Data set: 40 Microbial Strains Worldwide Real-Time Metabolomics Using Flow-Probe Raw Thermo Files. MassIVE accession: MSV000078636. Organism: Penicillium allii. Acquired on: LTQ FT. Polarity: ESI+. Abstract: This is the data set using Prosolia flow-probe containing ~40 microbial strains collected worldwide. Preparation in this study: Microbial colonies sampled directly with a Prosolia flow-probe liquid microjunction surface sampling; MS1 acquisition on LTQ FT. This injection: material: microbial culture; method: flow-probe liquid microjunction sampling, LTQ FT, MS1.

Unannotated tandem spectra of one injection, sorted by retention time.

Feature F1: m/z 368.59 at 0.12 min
strong (>30%): 324.26 351.01
medium (5-30%): 204.91 327.07 331.09 349.24 350.13 281.11 323.07 298.74 241.15 332.93 322.24 325.06 301.29 332.03 345.01
weak (<5%): 220.98 297.04 307.13 352.13 309.11

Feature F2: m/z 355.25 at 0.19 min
strong (>30%): 266.96 284.84
medium (5-30%): 285.85 267.96 338.94 268.92

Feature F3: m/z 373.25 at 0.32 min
strong (>30%): 355.98 356.98
medium (5-30%): 242.09 355.10

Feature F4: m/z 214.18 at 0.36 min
strong (>30%): 196.96 82.74
medium (5-30%): 143.93 145.93 170.92 156.93 169.96 195.95 131.90 194.96 155.95 184.92
weak (<5%): 197.93

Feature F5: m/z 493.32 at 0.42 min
strong (>30%): 465.11 394.04
medium (5-30%): 346.05 448.14
weak (<5%): 475.29

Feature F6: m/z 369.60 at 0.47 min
strong (>30%): 324.26 280.99 298.57 351.11 325.28
medium (5-30%): 327.07 352.30 301.01 241.05 322.86 350.24 333.13 148.99 308.86 239.08 243.06 220.87 205.94 311.11 282.10 331.14 147.05 299.12
weak (<5%): 205.01 227.03 326.21 328.12 340.90 240.13 232.99

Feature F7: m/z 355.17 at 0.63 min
strong (>30%): 284.84 266.97
medium (5-30%): 267.96 285.84 338.95 268.90

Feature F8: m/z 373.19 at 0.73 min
strong (>30%): 356.04 356.98
medium (5-30%): 242.10 355.11

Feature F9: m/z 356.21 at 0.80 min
strong (>30%): 266.94 284.82
medium (5-30%): 267.96 285.83 268.92 286.83 338.96

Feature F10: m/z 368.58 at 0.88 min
strong (>30%): 324.29 351.05 204.95 350.17 280.96
medium (5-30%): 326.99 349.19 298.58 301.08 331.14 323.00 241.06 322.21 311.10 333.09 206.04 321.33 307.05 237.95 325.14 332.22
weak (<5%): 220.88 243.15 299.48 297.06

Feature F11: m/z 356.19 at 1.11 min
strong (>30%): 266.95 284.80
medium (5-30%): 267.95 285.83 268.94 286.83 338.96

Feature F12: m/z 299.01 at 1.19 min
strong (>30%): 281.07 280.11 282.06 271.01 254.95 186.08
medium (5-30%): 158.12 199.06 211.03 254.02 253.00 187.01 243.18 224.99 256.03 263.15 270.09 239.03 268.06 242.10 269.07 257.09 94.94 169.05 272.03 109.00 183.02 164.88 240.12 252.06 226.99 227.96 207.15 241.03 110.93 225.94

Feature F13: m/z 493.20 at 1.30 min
strong (>30%): 465.13 394.06
medium (5-30%): 346.10 448.13
weak (<5%): 475.20

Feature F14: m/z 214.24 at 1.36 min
strong (>30%): 196.98 82.78
medium (5-30%): 145.94 143.95 170.91 156.92 169.95 195.98 131.91 194.97 197.99 155.95 184.91
weak (<5%): 186.89

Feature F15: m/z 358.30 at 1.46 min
strong (>30%): 268.97 286.87
medium (5-30%): 340.38 269.96 266.97 287.86 267.99 284.87 285.89 341.20 270.94 288.84
weak (<5%): 228.05

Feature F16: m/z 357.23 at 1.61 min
strong (>30%): 267.96 285.88 268.94 286.86 266.97 284.87
medium (5-30%): 340.23 269.95 287.88
weak (<5%): 341.08

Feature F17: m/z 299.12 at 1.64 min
strong (>30%): 280.12 281.07 282.08 271.06 186.10
medium (5-30%): 254.92 158.06 199.03 210.91 225.07 254.04 243.18 256.08 253.01 187.11 263.12 94.92 109.00 207.10 239.04 227.05 270.02 241.04 169.03 268.07 242.04 272.07 123.02 226.01 240.08 110.94
weak (<5%): 215.04 96.85 269.06 252.10 262.07

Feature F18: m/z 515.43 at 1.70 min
strong (>30%): 487.22 497.25 488.23
medium (5-30%): 496.28 396.20 479.13 444.25 498.31 468.95 446.99 470.11 416.19 395.30 480.16
weak (<5%): 457.11 471.25 368.25 478.15

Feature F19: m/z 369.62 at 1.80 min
strong (>30%): 324.30 351.12 280.98 352.29
medium (5-30%): 298.64 325.30 327.06 300.99 350.25 322.81 333.05 148.99
weak (<5%): 243.18 328.07 299.65 310.98 241.16

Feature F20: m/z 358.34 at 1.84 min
strong (>30%): 268.93 286.84
medium (5-30%): 269.95 268.00 266.97 287.84 285.90 284.85 340.33 341.10 270.92 288.82 228.06

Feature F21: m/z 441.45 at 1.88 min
strong (>30%): 315.07 423.17
medium (5-30%): 405.02 422.20 316.18 184.96 424.36 399.19 213.06 394.92 413.04 313.18 396.01 170.96 383.13 412.00 372.92 397.15 381.06 382.22
weak (<5%): 403.88 369.06

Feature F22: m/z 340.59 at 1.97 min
strong (>30%): 324.94
medium (5-30%): 322.22 304.21 323.21
weak (<5%): 324.05

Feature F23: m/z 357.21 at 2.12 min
strong (>30%): 267.98 285.86 268.94 286.85 266.99 284.88
medium (5-30%): 340.14 269.95 287.85 340.98

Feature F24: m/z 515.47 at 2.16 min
strong (>30%): 487.23 488.24
medium (5-30%): 497.23 496.28 396.22 498.27 479.16 444.25 471.29 468.46 446.84 397.19
weak (<5%): 368.22 469.97 367.22 478.20 469.16 480.19 457.22

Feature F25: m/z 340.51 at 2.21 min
strong (>30%): 324.94 322.22
medium (5-30%): 304.19 323.18 321.17 324.00

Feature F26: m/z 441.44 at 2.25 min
strong (>30%): 315.07 423.22
medium (5-30%): 422.25 185.02 316.16 424.24 405.17 212.98 394.97 399.22 170.95 372.92 397.12
weak (<5%): 396.11 313.29 381.23 398.05

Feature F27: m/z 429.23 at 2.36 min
strong (>30%): 340.97 358.60
medium (5-30%): 311.25 341.93 359.67 309.26 411.14
weak (<5%): 410.14

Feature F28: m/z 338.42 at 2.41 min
strong (>30%): 321.19 303.21
medium (5-30%): 323.02 319.17 322.21 320.14 254.11 240.19 226.14
weak (<5%): 304.26 149.10 163.08 198.20 268.18

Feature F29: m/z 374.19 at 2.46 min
strong (>30%): 356.98
medium (5-30%): 242.09 357.97
weak (<5%): 355.21 356.11 243.12

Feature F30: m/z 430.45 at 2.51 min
strong (>30%): 340.95 311.27 358.63 341.97
medium (5-30%): 359.66 342.94 312.27 360.68 411.24

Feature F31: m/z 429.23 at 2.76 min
strong (>30%): 340.97 358.58 311.25
medium (5-30%): 341.95 359.61 309.25 411.21 410.20
weak (<5%): 357.68

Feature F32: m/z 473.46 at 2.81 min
strong (>30%): 199.92 267.05 335.13 268.02
medium (5-30%): 455.18 198.97 337.15 281.07 212.95 336.21 200.94 456.23 269.10 454.25 311.37 426.92 323.12 404.90
weak (<5%): 293.12 428.11 437.09 415.15 321.28 253.14

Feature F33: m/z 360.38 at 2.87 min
strong (>30%): 228.06 341.26 343.11 270.96 288.83
medium (5-30%): 342.17 286.85 268.96 269.98 229.06 287.87 213.09 230.05 315.09 268.26 214.05 272.08
weak (<5%): 301.14 289.91 272.94 317.08 319.16 325.04

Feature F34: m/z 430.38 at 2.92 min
strong (>30%): 341.00 311.29 358.84 358.33 341.99
medium (5-30%): 359.72 312.30 342.96 360.69 411.15
weak (<5%): 412.18

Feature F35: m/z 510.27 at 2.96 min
strong (>30%): 481.11 493.12
medium (5-30%): 410.04 482.12 491.21 492.20 346.01 411.16 464.14 465.15

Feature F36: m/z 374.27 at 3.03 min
strong (>30%): 356.99
medium (5-30%): 357.95 242.09 356.28
weak (<5%): 355.22

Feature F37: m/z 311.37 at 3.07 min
strong (>30%): 160.97 134.88 293.11 176.89
medium (5-30%): 255.02 294.13 203.09 161.96 237.05 292.17 283.04 275.24 266.95 142.78 265.09 135.98 256.02

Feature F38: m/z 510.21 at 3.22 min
strong (>30%): 481.13
medium (5-30%): 409.99 493.12 482.15 491.20 411.00 346.11 464.17 492.22
weak (<5%): 465.25

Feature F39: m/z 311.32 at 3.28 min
strong (>30%): 160.96 134.88 293.10 176.95
medium (5-30%): 255.01 202.98 237.01 294.14 161.98 292.16 267.01 275.16 283.03 265.01 142.81
weak (<5%): 256.13 135.96 199.02

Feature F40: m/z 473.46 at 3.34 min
strong (>30%): 199.90 267.04 335.14 268.02
medium (5-30%): 199.00 455.27 281.06 337.17 336.15 212.98 200.91 454.31 456.26 404.97 323.23 311.35 269.08 293.17
weak (<5%): 321.22 253.10
